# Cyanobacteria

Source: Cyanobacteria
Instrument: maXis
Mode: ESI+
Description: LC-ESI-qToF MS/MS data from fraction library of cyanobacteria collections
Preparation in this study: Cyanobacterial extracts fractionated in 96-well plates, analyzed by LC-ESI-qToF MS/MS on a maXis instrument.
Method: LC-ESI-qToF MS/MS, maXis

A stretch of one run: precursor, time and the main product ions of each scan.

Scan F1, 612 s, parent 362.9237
- 90.9739|8%
- 100.0347|7%
- 134.1065|7%
- 158.9647|67%
- 159.0133|7%
- 182.1116|11%
- 184.9073|6%
- 190.0712|9%
- 211.1168|8%
- 226.9519|100%
- 227.0332|8%
- 227.9537|6%
- 233.1091|7%
- 250.9113|6%
- 279.2234|6%
- 288.2679|7%
- 314.8449|7%
- 318.8728|7%
- 347.1635|6%
- 361.1874|12%
- 361.2365|9%

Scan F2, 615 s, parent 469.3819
- 151.0742|2%
- 199.8154|2%
- 200.9451|2%
- 223.1777|2%
- 226.9546|2%
- 242.2892|2%
- 248.9135|2%
- 270.3232|2%
- 320.8518|3%
- 336.9138|2%
- 399.1890|2%
- 400.8178|2%
- 403.9748|3%
- 413.9478|2%
- 427.2202|2%
- 429.3289|2%
- 441.3479|2%
- 451.3314|2%
- 464.9110|3%
- 466.3961|2%
- 466.5334|48%
- 466.8205|4%
- 467.2053|2%
- 467.2951|2%
- 467.4105|2%
- 467.5367|33%
- 467.8003|3%
- 469.3859|100%

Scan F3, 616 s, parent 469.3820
- 70.9694|1%
- 127.1494|2%
- 139.0701|2%
- 200.9527|2%
- 268.9677|2%
- 269.9574|2%
- 287.1309|1%
- 329.1546|2%
- 355.2670|2%
- 380.0563|2%
- 401.3161|2%
- 428.2254|1%
- 432.3082|2%
- 435.3549|2%
- 448.1628|1%
- 456.9094|2%
- 459.5251|2%
- 466.2706|2%
- 466.3141|4%
- 466.3796|2%
- 466.5364|43%
- 467.0385|2%
- 467.2344|2%
- 467.3237|1%
- 467.3913|2%
- 467.5403|22%
- 467.7901|2%
- 469.3886|100%

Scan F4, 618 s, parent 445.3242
- 58.0689|12%
- 158.9635|8%
- 159.9662|6%
- 195.1203|6%
- 226.9532|7%
- 230.0296|6%
- 242.8941|6%
- 242.9234|7%
- 256.3092|6%
- 278.1476|6%
- 306.8910|7%
- 316.1854|7%
- 341.8580|7%
- 344.3094|6%
- 365.6880|7%
- 385.3356|7%
- 386.8059|7%
- 403.3171|6%
- 441.7566|6%
- 443.3325|9%
- 443.4439|8%
- 445.3266|100%

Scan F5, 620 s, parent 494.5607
- 142.9504|2%
- 158.9626|2%
- 212.0724|3%
- 226.9516|7%
- 242.2871|3%
- 244.8642|2%
- 258.3202|2%
- 260.9401|2%
- 270.3089|3%
- 271.3136|2%
- 312.2902|2%
- 317.9037|2%
- 359.4011|2%
- 359.9937|2%
- 362.3917|2%
- 362.9279|2%
- 423.9608|3%
- 451.3517|2%
- 453.3030|2%
- 457.4195|2%
- 458.2206|2%
- 471.7984|2%
- 490.1711|2%
- 491.3169|1%
- 491.5201|2%
- 492.5491|2%
- 494.5656|100%

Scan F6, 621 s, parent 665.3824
- 158.9621|13%
- 179.1799|9%
- 191.1014|8%
- 208.1631|10%
- 226.9503|25%
- 261.1571|16%
- 281.1521|9%
- 359.1252|9%
- 414.2229|10%
- 420.8393|8%
- 427.1777|12%
- 430.9068|12%
- 438.2058|8%
- 440.2067|9%
- 465.2214|10%
- 479.2468|9%
- 498.2375|8%
- 522.3326|9%
- 536.8876|11%
- 557.3604|17%
- 593.3361|48%
- 594.3281|23%
- 595.3295|9%
- 596.3281|8%
- 637.3763|16%
- 663.4590|12%
- 663.7507|10%
- 665.3871|100%

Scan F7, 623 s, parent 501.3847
- 158.9632|18%
- 159.9082|11%
- 184.8879|11%
- 213.0793|10%
- 226.9525|100%
- 227.9552|9%
- 294.9382|11%
- 301.1362|16%
- 302.1555|12%
- 303.1508|9%
- 320.8637|7%
- 361.1844|10%
- 362.9255|33%
- 388.8500|6%
- 389.8572|8%
- 399.3249|11%
- 437.1920|9%
- 441.3465|10%
- 463.4107|5%
- 466.3289|12%
- 468.3855|8%
- 481.3655|8%
- 487.3335|8%
- 499.3638|11%

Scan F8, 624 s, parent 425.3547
- 183.0696|3%
- 187.1093|4%
- 190.9014|3%
- 191.9036|4%
- 209.1183|3%
- 214.2550|4%
- 217.0519|4%
- 257.9531|3%
- 270.3339|3%
- 288.9146|3%
- 297.2173|4%
- 309.3332|3%
- 312.8469|3%
- 315.2239|4%
- 320.8600|3%
- 343.1992|3%
- 357.1449|6%
- 358.1490|3%
- 368.2123|3%
- 382.8126|4%
- 383.3306|3%
- 385.1974|3%
- 396.2415|3%
- 400.2050|3%
- 422.4510|3%
- 423.2081|4%
- 423.4088|3%
- 425.3599|100%

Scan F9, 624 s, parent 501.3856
- 90.9742|8%
- 158.9716|10%
- 166.0902|8%
- 182.8908|8%
- 184.8908|8%
- 189.0471|9%
- 222.8813|9%
- 226.9104|9%
- 226.9529|100%
- 250.8807|9%
- 253.8826|9%
- 266.1974|7%
- 279.2843|8%
- 289.1379|8%
- 294.9364|7%
- 305.1436|9%
- 320.8850|12%
- 362.9290|18%
- 364.9240|7%
- 368.7701|7%
- 388.8522|8%
- 431.2377|7%
- 466.8198|9%
- 489.2976|8%
- 498.4794|7%
- 498.5285|10%
- 499.3676|16%
- 501.3916|55%

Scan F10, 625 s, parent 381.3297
- 136.9381|5%
- 153.0921|7%
- 158.9612|6%
- 189.1730|6%
- 243.9439|10%
- 266.8928|5%
- 310.3000|5%
- 339.0420|5%
- 379.2580|5%
- 381.3341|100%

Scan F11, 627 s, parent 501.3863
- 155.0725|6%
- 158.9657|8%
- 166.0892|6%
- 184.8852|6%
- 200.9474|6%
- 205.0988|8%
- 226.9497|59%
- 227.9606|5%
- 249.1076|6%
- 251.1630|6%
- 276.1353|6%
- 277.0852|6%
- 294.9421|6%
- 301.1480|11%
- 320.8586|10%
- 329.2072|8%
- 362.9240|37%
- 375.1971|6%
- 375.2588|10%
- 376.2773|6%
- 380.4116|8%
- 386.0960|8%
- 389.2739|9%
- 389.8553|6%
- 405.3620|8%
- 406.8269|6%
- 491.1013|6%
- 501.3884|100%

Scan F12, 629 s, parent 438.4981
- 149.1966|7%
- 185.8939|8%
- 200.9593|11%
- 226.9536|9%
- 237.1104|6%
- 252.8287|9%
- 252.8862|9%
- 253.8772|16%
- 292.9840|8%
- 315.1489|7%
- 320.8679|4%
- 321.8679|14%
- 322.2224|9%
- 325.8119|7%
- 341.3536|7%
- 351.1708|7%
- 355.9758|8%
- 371.1651|47%
- 372.1586|19%
- 372.9495|7%
- 377.7739|9%
- 400.3552|7%
- 435.2339|13%
- 435.8943|9%
- 436.4888|6%
- 438.5025|100%

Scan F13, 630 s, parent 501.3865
- 90.9779|3%
- 115.9468|2%
- 158.9630|7%
- 184.8908|3%
- 195.1008|2%
- 226.9512|42%
- 227.9573|4%
- 228.9561|2%
- 265.9794|3%
- 275.2144|2%
- 294.9376|4%
- 296.9354|2%
- 301.1405|3%
- 320.3071|3%
- 320.8649|9%
- 327.8882|2%
- 346.7878|3%
- 362.9263|7%
- 369.2740|2%
- 388.8508|7%
- 430.9073|3%
- 433.3555|2%
- 457.3986|2%
- 498.2998|3%
- 498.5789|3%
- 499.2821|2%
- 499.3826|3%
- 501.3918|100%

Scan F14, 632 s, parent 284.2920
- 70.8921|2%
- 83.9309|2%
- 122.0377|2%
- 132.1660|2%
- 148.0706|2%
- 166.0023|2%
- 183.2116|2%
- 191.1867|2%
- 194.1924|1%
- 198.9778|2%
- 202.2391|2%
- 207.8875|2%
- 219.9930|1%
- 220.0697|2%
- 226.8076|2%
- 235.8944|2%
- 243.8838|2%
- 245.8739|2%
- 247.2332|2%
- 247.2770|2%
- 249.1772|2%
- 251.2013|2%
- 259.8958|2%
- 262.2175|2%
- 265.1907|2%
- 282.1641|3%
- 282.2753|3%
- 284.2939|100%

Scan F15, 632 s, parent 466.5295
- 137.1449|5%
- 220.9386|6%
- 226.9515|5%
- 243.1168|6%
- 270.2314|5%
- 304.8470|5%
- 306.3673|6%
- 329.8473|6%
- 352.8021|7%
- 375.2518|8%
- 403.6986|4%
- 463.8085|5%
- 466.5297|100%

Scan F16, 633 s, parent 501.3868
- 90.9731|1%
- 158.9655|3%
- 175.0717|1%
- 226.8553|1%
- 226.9515|23%
- 227.9553|2%
- 252.8740|1%
- 276.8470|1%
- 294.9337|3%
- 308.2371|1%
- 312.9580|1%
- 318.1229|1%
- 320.8652|2%
- 320.9012|1%
- 321.8610|2%
- 326.2532|1%
- 333.1625|1%
- 337.1484|2%
- 356.3619|1%
- 362.9260|5%
- 388.8469|2%
- 392.9464|1%
- 414.3886|1%
- 456.8382|1%
- 466.2544|2%
- 499.3571|2%
- 499.7219|1%
- 501.3913|100%

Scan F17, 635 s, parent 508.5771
- 152.0693|3%
- 184.8900|4%
- 209.0825|5%
- 216.9256|3%
- 226.9533|7%
- 227.9576|6%
- 231.2749|4%
- 236.1336|4%
- 256.2646|5%
- 270.9786|4%
- 285.2892|3%
- 294.3248|3%
- 303.9000|4%
- 306.8951|6%
- 326.8730|3%
- 336.9195|3%
- 371.1676|7%
- 439.1550|5%
- 441.1461|3%
- 441.3017|4%
- 442.8730|5%
- 461.9431|5%
- 466.1444|4%
- 469.3698|5%
- 502.8786|4%
- 505.3842|3%
- 506.4021|5%
- 508.5808|100%

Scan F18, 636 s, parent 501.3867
- 156.0687|1%
- 158.9630|5%
- 185.8888|1%
- 226.9516|27%
- 227.9531|2%
- 233.0945|1%
- 249.1119|2%
- 283.7452|1%
- 294.9418|2%
- 318.8665|2%
- 320.8670|2%
- 330.9843|1%
- 362.9236|9%
- 363.9301|2%
- 368.0516|1%
- 369.2171|1%
- 370.3296|1%
- 371.3311|1%
- 375.2430|1%
- 388.8487|2%
- 392.3241|1%
- 430.9149|1%
- 431.0225|1%
- 431.9237|1%
- 461.2847|1%
- 466.3142|1%
- 499.3591|3%
- 501.3935|100%

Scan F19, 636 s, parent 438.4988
- 107.9693|3%
- 214.2552|2%
- 219.1738|3%
- 226.1554|4%
- 226.2512|3%
- 242.2873|2%
- 245.0920|3%
- 252.0166|3%
- 275.0860|3%
- 283.1320|3%
- 300.1888|3%
- 301.2069|3%
- 302.0676|3%
- 308.8571|4%
- 326.8839|3%
- 371.1708|7%
- 372.0370|3%
- 397.2639|3%
- 406.2191|3%
- 423.0277|3%
- 423.8959|3%
- 434.8528|3%
- 435.0272|3%
- 436.3589|2%
- 438.5041|100%

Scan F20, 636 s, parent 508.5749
- 184.8943|4%
- 210.1209|5%
- 226.9504|6%
- 227.9667|5%
- 242.2742|5%
- 243.2727|5%
- 256.2694|10%
- 270.9787|4%
- 284.2919|6%
- 284.3456|4%
- 306.8994|8%
- 354.1015|4%
- 359.2621|5%
- 371.1749|5%
- 412.0560|6%
- 424.1500|4%
- 427.2872|5%
- 442.2965|8%
- 449.2928|5%
- 468.1017|5%
- 472.7722|6%
- 487.4149|6%
- 492.5383|5%
- 505.4885|5%
- 505.5198|5%
- 505.7972|5%
- 506.7959|5%
- 508.5810|100%

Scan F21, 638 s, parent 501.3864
- 109.8757|1%
- 158.9642|3%
- 161.0955|1%
- 197.2300|1%
- 226.9520|23%
- 227.9531|2%
- 256.2131|1%
- 259.1074|1%
- 265.9693|1%
- 294.9380|2%
- 300.7331|1%
- 320.8665|2%
- 322.8655|1%
- 353.3109|1%
- 362.9290|5%
- 388.8497|3%
- 389.8474|1%
- 394.4476|1%
- 410.7672|1%
- 426.1391|1%
- 429.7249|1%
- 430.9066|1%
- 437.2372|1%
- 447.8248|1%
- 466.3239|1%
- 499.3349|1%
- 499.3625|3%
- 501.3919|100%

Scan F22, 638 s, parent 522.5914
- 158.9656|2%
- 184.8879|7%
- 185.8992|3%
- 190.9035|2%
- 206.9275|2%
- 218.9229|2%
- 226.2087|2%
- 226.9576|2%
- 253.2496|2%
- 270.2741|2%
- 270.3127|5%
- 271.2893|2%
- 276.2484|2%
- 320.8596|3%
- 322.2293|2%
- 334.9709|2%
- 337.8619|2%
- 388.8564|6%
- 390.8707|2%
- 398.2036|2%
- 421.3955|2%
- 455.3501|3%
- 456.8318|2%
- 489.7841|2%
- 519.9568|2%
- 520.4289|2%
- 520.5736|10%
- 522.5972|100%

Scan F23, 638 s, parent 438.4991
- 214.2543|5%
- 224.8787|2%
- 228.2306|2%
- 239.0258|3%
- 242.2809|4%
- 297.1339|2%
- 301.9008|3%
- 306.8938|2%
- 321.8741|2%
- 329.2514|3%
- 350.3953|2%
- 351.2601|2%
- 369.2051|1%
- 371.1585|3%
- 372.1512|2%
- 372.2049|3%
- 395.3414|3%
- 397.1836|2%
- 400.9366|2%
- 438.5014|100%

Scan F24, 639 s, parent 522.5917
- 184.8915|1%
- 226.9482|2%
- 252.8730|2%
- 270.3150|2%
- 288.9173|2%
- 306.2390|2%
- 306.7999|1%
- 320.8597|4%
- 386.8563|1%
- 388.8474|2%
- 406.8483|1%
- 437.2137|1%
- 447.8547|1%
- 453.1648|1%
- 457.3343|1%
- 463.4021|1%
- 489.2920|2%
- 489.8160|1%
- 505.4428|1%
- 512.0460|1%
- 517.3919|1%
- 519.3221|1%
- 519.3573|2%
- 519.4401|1%
- 519.5557|1%
- 520.2977|1%
- 520.5768|4%
- 522.5977|100%

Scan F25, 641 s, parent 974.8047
- 158.9641|14%
- 226.9527|100%
- 228.0295|12%
- 269.1337|12%
- 270.8178|10%
- 271.1683|10%
- 274.1555|11%
- 357.2011|10%
- 430.9167|19%
- 431.9188|11%
- 488.7595|11%
- 494.5647|16%
- 501.3903|10%
- 566.8832|11%
- 634.8744|10%
- 702.8585|32%
- 709.3810|10%
- 753.3608|10%
- 770.8511|20%
- 772.8608|11%
- 809.3269|11%
- 825.5377|10%
- 838.8601|17%
- 838.9379|11%
- 891.7028|11%
- 906.8357|11%
- 939.1417|10%
- 959.4008|11%

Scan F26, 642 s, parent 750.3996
- 693.3525|3%
- 709.3829|100%
- 710.3854|43%
- 711.3821|41%
- 712.3849|21%
- 713.3887|3%
- 750.4088|4%

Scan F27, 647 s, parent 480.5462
- 153.0519|7%
- 176.9038|7%
- 242.2854|8%
- 242.8961|6%
- 252.2650|6%
- 254.2888|7%
- 256.2969|5%
- 288.9163|5%
- 343.2267|9%
- 388.0420|7%
- 392.2442|5%
- 413.3073|5%
- 416.6723|7%
- 439.2943|6%
- 441.2963|14%
- 446.2626|7%
- 469.7672|6%
- 477.5375|7%
- 478.3076|5%
- 480.5490|100%

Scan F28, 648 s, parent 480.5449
- 158.9624|5%
- 184.9905|7%
- 225.2031|7%
- 242.2788|5%
- 263.1229|8%
- 270.3188|5%
- 271.2554|7%
- 277.1576|6%
- 284.3302|5%
- 309.1593|6%
- 328.3478|7%
- 346.7451|7%
- 358.2004|10%
- 362.7043|6%
- 369.1877|6%
- 410.0841|6%
- 413.2620|7%
- 439.2976|11%
- 441.2519|6%
- 441.2978|9%
- 443.3136|6%
- 447.0609|5%
- 463.8068|7%
- 464.5229|7%
- 464.7374|7%
- 477.3092|6%
- 478.3110|6%
- 480.5477|100%

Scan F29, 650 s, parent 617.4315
- 125.0260|8%
- 145.0948|7%
- 158.9631|6%
- 188.1006|8%
- 226.9521|8%
- 249.0671|8%
- 265.0772|9%
- 279.9785|8%
- 304.2286|7%
- 335.2473|8%
- 352.8990|8%
- 358.2166|8%
- 359.1740|9%
- 362.9253|8%
- 397.2505|7%
- 411.8565|8%
- 479.8153|7%
- 534.0549|7%
- 547.4433|7%
- 574.9891|9%
- 577.4183|5%
- 584.8763|10%
- 592.8206|9%
- 614.4415|7%
- 615.3644|7%
- 615.4554|13%
- 617.4331|100%

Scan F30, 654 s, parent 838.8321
- 158.9633|18%
- 226.9517|100%
- 268.0015|12%
- 294.9442|10%
- 295.8691|12%
- 311.1582|9%
- 341.1950|9%
- 362.9253|31%
- 363.9324|17%
- 364.9300|15%
- 365.8620|9%
- 430.9130|81%
- 442.2824|13%
- 442.8853|11%
- 469.9331|9%
- 498.8988|30%
- 499.9090|15%
- 566.8933|87%
- 566.9608|11%
- 567.9060|10%
- 568.8940|10%
- 580.4569|9%
- 634.8767|21%
- 677.4163|10%
- 687.5228|11%
- 702.8657|74%
- 704.8680|25%
- 770.8407|10%

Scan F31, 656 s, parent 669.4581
- 158.9302|11%
- 158.9623|32%
- 184.8826|11%
- 226.9527|71%
- 227.9534|21%
- 229.0999|10%
- 252.8723|10%
- 283.2634|10%
- 294.9378|19%
- 358.9775|12%
- 362.9215|39%
- 364.9371|11%
- 430.9113|32%
- 451.3643|10%
- 498.9017|24%
- 499.9039|12%
- 500.9145|11%
- 566.9006|11%
- 615.0183|10%
- 637.4337|10%
- 640.4218|11%
- 640.4571|11%
- 641.1473|12%
- 666.4312|14%
- 666.6785|11%
- 667.4149|15%
- 667.4778|21%
- 669.4629|100%

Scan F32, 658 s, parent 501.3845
- 158.9635|14%
- 159.9684|11%
- 184.8896|7%
- 225.1324|6%
- 226.9523|100%
- 227.9554|14%
- 228.9708|7%
- 242.8408|6%
- 252.8747|11%
- 263.1660|6%
- 294.9386|14%
- 302.1740|7%
- 320.8699|12%
- 362.9220|11%
- 388.8490|6%
- 390.8470|7%
- 430.9124|5%
- 432.9240|6%
- 437.2288|6%
- 445.3140|6%
- 448.0017|7%
- 496.5865|6%
- 498.5851|5%
- 499.2687|4%
- 499.3784|15%
- 499.4985|8%
- 501.3893|33%

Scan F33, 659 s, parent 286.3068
- 77.9185|10%
- 98.9827|6%
- 127.1519|6%
- 148.9514|8%
- 149.0559|9%
- 176.1616|8%
- 185.0729|7%
- 192.8750|7%
- 199.0485|9%
- 216.8933|9%
- 216.9251|7%
- 219.0058|9%
- 230.1232|9%
- 234.8752|8%
- 257.2563|8%
- 261.8960|7%
- 264.9355|7%
- 269.2990|9%
- 284.2898|19%
- 284.3342|13%
- 286.3109|100%

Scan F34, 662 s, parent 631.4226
- 158.9642|16%
- 226.9517|37%
- 261.1555|6%
- 294.9408|5%
- 327.8764|4%
- 330.7476|4%
- 338.3664|4%
- 342.3574|4%
- 362.9264|52%
- 393.2239|11%
- 430.9137|47%
- 431.9265|7%
- 442.2869|4%
- 498.2148|3%
- 498.9016|13%
- 501.3336|4%
- 517.3951|4%
- 559.3660|18%
- 560.3737|8%
- 566.1256|4%
- 566.8899|5%
- 600.4329|4%
- 603.4187|7%
- 604.4150|5%
- 628.4352|4%
- 629.3900|4%
- 629.4347|4%
- 631.4283|100%

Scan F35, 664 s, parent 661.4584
- 158.9614|4%
- 185.1370|3%
- 214.1513|8%
- 226.9501|22%
- 232.1251|3%
- 243.1711|5%
- 252.8714|3%
- 272.1931|5%
- 303.1264|4%
- 320.8600|7%
- 347.2796|3%
- 362.9285|8%
- 430.9037|5%
- 456.8383|11%
- 457.8426|7%
- 489.6999|3%
- 498.9024|4%
- 524.8246|12%
- 525.8259|4%
- 544.4016|5%
- 581.4926|3%
- 585.3715|3%
- 590.9897|3%
- 592.8110|5%
- 659.4440|8%
- 659.5104|5%
- 659.5855|4%
- 661.4637|100%

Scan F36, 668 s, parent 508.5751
- 141.0175|4%
- 203.0835|4%
- 226.9602|4%
- 227.9541|4%
- 254.2657|6%
- 256.2968|4%
- 257.2717|4%
- 285.3322|4%
- 286.1295|4%
- 302.9771|4%
- 303.2335|4%
- 308.8807|4%
- 368.3828|4%
- 371.1651|4%
- 377.2903|4%
- 388.8665|5%
- 397.2231|5%
- 441.3233|4%
- 443.3423|4%
- 464.1216|5%
- 467.3385|4%
- 471.4174|4%
- 472.2604|5%
- 492.5461|3%
- 493.0228|4%
- 493.5753|4%
- 506.5786|7%
- 508.5792|100%

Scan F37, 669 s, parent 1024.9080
- 226.9554|22%
- 265.9595|9%
- 301.1784|9%
- 336.9260|9%
- 342.0044|9%
- 351.0624|9%
- 363.0469|8%
- 363.9272|9%
- 411.8367|11%
- 420.8925|9%
- 427.9650|10%
- 430.9207|17%
- 451.2045|9%
- 478.0257|9%
- 494.5686|100%
- 495.5677|37%
- 496.5677|12%
- 498.2776|16%
- 507.2560|8%
- 551.2408|9%
- 578.8617|9%
- 625.8409|11%
- 628.9865|11%
- 656.1821|10%
- 679.4274|12%
- 690.7990|9%
- 787.3063|9%
- 922.8362|10%

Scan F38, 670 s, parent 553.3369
- 106.1224|7%
- 169.0994|7%
- 211.2072|6%
- 279.0947|7%
- 298.3574|5%
- 320.0085|7%
- 322.8845|6%
- 338.3717|6%
- 350.9108|6%
- 369.0070|5%
- 373.9706|5%
- 385.1563|10%
- 420.8899|5%
- 420.9348|8%
- 441.2186|16%
- 442.2245|6%
- 458.1657|7%
- 497.2822|100%
- 497.4135|6%
- 498.2889|16%
- 499.2833|12%
- 508.5386|6%
- 534.5911|6%
- 539.3029|5%
- 550.6422|10%
- 551.0512|6%
- 551.3694|13%
- 551.6266|8%

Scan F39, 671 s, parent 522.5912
- 133.9636|1%
- 135.0045|1%
- 216.9191|1%
- 229.7484|1%
- 267.1942|1%
- 270.3098|1%
- 271.3220|2%
- 284.2843|1%
- 320.8638|2%
- 328.7711|1%
- 330.8487|2%
- 370.2491|1%
- 389.8499|1%
- 416.9575|1%
- 427.8249|1%
- 455.3434|1%
- 457.8488|1%
- 481.3704|1%
- 489.3045|1%
- 490.3131|1%
- 490.3572|1%
- 492.0995|1%
- 518.3090|1%
- 519.3701|1%
- 520.3834|1%
- 520.4971|1%
- 520.5792|3%
- 522.5966|100%

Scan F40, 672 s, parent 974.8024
- 124.8926|8%
- 158.9646|25%
- 226.9502|100%
- 253.1164|8%
- 294.9340|10%
- 358.1942|10%
- 362.9231|25%
- 369.3803|8%
- 430.9185|21%
- 435.8522|8%
- 438.5128|8%
- 438.7738|8%
- 445.1332|12%
- 456.8444|8%
- 477.0340|8%
- 498.9040|12%
- 515.4103|8%
- 522.6076|10%
- 566.8841|8%
- 634.8864|12%
- 635.9132|9%
- 702.8628|19%
- 707.3369|8%
- 770.8508|9%
- 838.8290|23%
- 839.8494|9%
- 906.8223|9%
- 971.6022|11%

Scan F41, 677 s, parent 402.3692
- 106.0686|4%
- 119.0833|4%
- 127.1489|4%
- 132.0813|7%
- 132.9894|5%
- 133.0827|4%
- 139.0414|4%
- 143.0880|5%
- 150.0897|15%
- 151.0886|4%
- 162.1022|4%
- 205.1218|4%
- 223.0169|4%
- 226.9453|4%
- 261.0969|7%
- 273.7463|5%
- 277.9308|5%
- 317.2928|5%
- 319.3914|5%
- 326.2711|4%
- 331.1893|5%
- 332.0917|4%
- 337.7772|4%
- 355.3707|6%
- 381.7367|4%
- 386.3544|4%
- 400.2317|4%
- 402.3720|100%

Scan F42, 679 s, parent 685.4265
- 98.1332|13%
- 150.1318|14%
- 158.9685|25%
- 184.8889|15%
- 214.1557|14%
- 226.9521|100%
- 243.1796|18%
- 252.1144|14%
- 272.6948|15%
- 273.2011|14%
- 301.9188|14%
- 309.1107|18%
- 351.2460|15%
- 363.2186|14%
- 426.2633|15%
- 465.2297|15%
- 485.3782|15%
- 498.8942|22%
- 552.3876|17%
- 566.3623|15%
- 600.2890|15%
- 620.4027|14%
- 645.4256|13%
- 654.3804|15%
- 664.5866|14%
- 680.9864|14%
- 683.4429|29%
- 683.4635|34%

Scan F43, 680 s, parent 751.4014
- 200.9484|13%
- 226.9537|36%
- 226.9941|8%
- 227.1771|8%
- 284.8188|12%
- 296.8294|9%
- 426.2798|8%
- 446.8914|9%
- 447.9115|14%
- 495.5713|11%
- 512.1548|7%
- 522.6253|7%
- 545.2124|8%
- 574.6143|7%
- 599.5871|8%
- 618.4759|8%
- 626.2509|9%
- 653.3148|8%
- 683.1330|7%
- 695.3453|12%
- 702.8682|10%
- 709.2987|9%
- 709.3760|100%
- 710.3805|33%
- 711.2824|7%
- 711.3838|37%
- 712.3873|15%
- 749.5510|7%

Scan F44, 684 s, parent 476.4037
- 109.0994|5%
- 135.0006|5%
- 226.0821|5%
- 226.2131|5%
- 226.9537|4%
- 227.1036|5%
- 228.2315|4%
- 242.2850|4%
- 270.8557|5%
- 284.2906|5%
- 298.3105|4%
- 321.8566|4%
- 362.9204|4%
- 411.9119|5%
- 419.4060|4%
- 421.6588|5%
- 428.2228|5%
- 428.2516|6%
- 435.3656|4%
- 437.3852|5%
- 454.9943|4%
- 465.1666|4%
- 473.4227|4%
- 474.1808|4%
- 474.3088|5%
- 474.3845|6%
- 474.7791|5%
- 476.4064|100%

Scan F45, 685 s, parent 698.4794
- 128.8646|5%
- 156.9867|5%
- 158.9636|17%
- 177.1739|6%
- 216.2539|4%
- 221.1128|4%
- 226.9508|27%
- 254.9558|5%
- 294.9316|4%
- 312.1837|4%
- 362.9299|14%
- 390.8423|5%
- 430.9151|23%
- 438.5188|5%
- 498.9082|6%
- 499.1877|5%
- 535.6331|4%
- 537.2003|4%
- 547.8386|5%
- 566.8852|16%
- 568.1941|4%
- 627.2316|5%
- 634.8755|5%
- 638.5898|5%
- 689.6107|7%
- 696.0198|5%
- 696.5634|4%
- 698.4843|100%

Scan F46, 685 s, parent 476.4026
- 133.9818|7%
- 134.9996|8%
- 191.1396|7%
- 200.9559|10%
- 214.1111|7%
- 226.2202|7%
- 230.9229|8%
- 243.9363|7%
- 256.2681|17%
- 256.9680|12%
- 257.2680|8%
- 270.9807|10%
- 312.3170|7%
- 317.2004|9%
- 329.1639|9%
- 396.4056|7%
- 414.1736|7%
- 418.2419|7%
- 419.2315|7%
- 432.9313|8%
- 433.3515|12%
- 470.4663|8%
- 473.4890|7%
- 474.2163|14%
- 474.3103|10%
- 474.4366|8%
- 474.5111|10%
- 476.4059|100%

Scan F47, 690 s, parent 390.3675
- 149.0242|7%
- 158.0889|9%
- 180.9857|7%
- 184.8847|6%
- 188.9921|7%
- 252.8785|7%
- 266.0963|6%
- 279.0843|6%
- 320.8675|8%
- 350.7872|6%
- 352.8178|7%
- 375.3529|7%
- 388.3905|4%
- 390.3694|100%

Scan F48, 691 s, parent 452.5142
- 159.1191|7%
- 187.0336|16%
- 216.9205|12%
- 221.0072|8%
- 226.2092|7%
- 226.2542|6%
- 227.9576|6%
- 242.1193|7%
- 254.2888|6%
- 259.0279|6%
- 326.3371|6%
- 337.8517|7%
- 341.9905|8%
- 370.8094|7%
- 371.1758|6%
- 373.1432|6%
- 385.1910|6%
- 385.3069|17%
- 387.3032|6%
- 411.4622|8%
- 411.9023|6%
- 447.4931|6%
- 449.2015|8%
- 449.4603|5%
- 450.2188|7%
- 450.4408|7%
- 450.5126|6%
- 452.5188|100%

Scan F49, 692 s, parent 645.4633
- 122.0936|42%
- 147.9818|46%
- 200.0668|42%
- 226.9538|100%
- 235.1291|47%
- 242.9320|42%
- 251.2026|43%
- 270.9792|43%
- 291.2062|51%
- 309.2103|46%
- 385.3131|70%
- 389.2610|48%
- 407.2715|46%
- 430.9072|64%
- 451.2151|42%
- 460.7472|53%
- 487.3412|45%
- 496.5667|46%
- 506.4474|48%
- 581.4589|64%
- 611.9315|45%
- 625.7643|45%
- 642.4218|77%
- 642.9149|59%
- 643.1203|47%
- 643.4474|85%
- 643.5735|57%
- 643.8909|44%

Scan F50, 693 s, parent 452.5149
- 143.0818|5%
- 184.8920|7%
- 202.2204|6%
- 214.2553|7%
- 226.2606|6%
- 226.9531|6%
- 239.1623|5%
- 242.2840|5%
- 259.0262|12%
- 291.2300|6%
- 313.1677|6%
- 314.1828|6%
- 369.1827|4%
- 385.3017|18%
- 386.2356|5%
- 387.3132|9%
- 433.2491|8%
- 438.1468|7%
- 446.3120|6%
- 452.5201|100%

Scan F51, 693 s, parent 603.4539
- 111.0937|5%
- 120.0371|4%
- 123.0893|5%
- 158.9636|5%
- 158.9698|5%
- 177.1301|5%
- 187.1340|5%
- 226.9522|13%
- 236.0180|5%
- 252.8740|5%
- 263.1188|4%
- 293.2178|4%
- 309.2496|4%
- 347.2153|5%
- 362.2377|4%
- 362.9277|4%
- 401.0739|4%
- 425.8699|5%
- 430.9200|4%
- 435.2771|5%
- 505.4089|5%
- 520.5947|4%
- 528.1599|4%
- 528.4160|4%
- 543.2173|5%
- 599.8818|5%
- 601.4456|20%
- 603.4622|100%
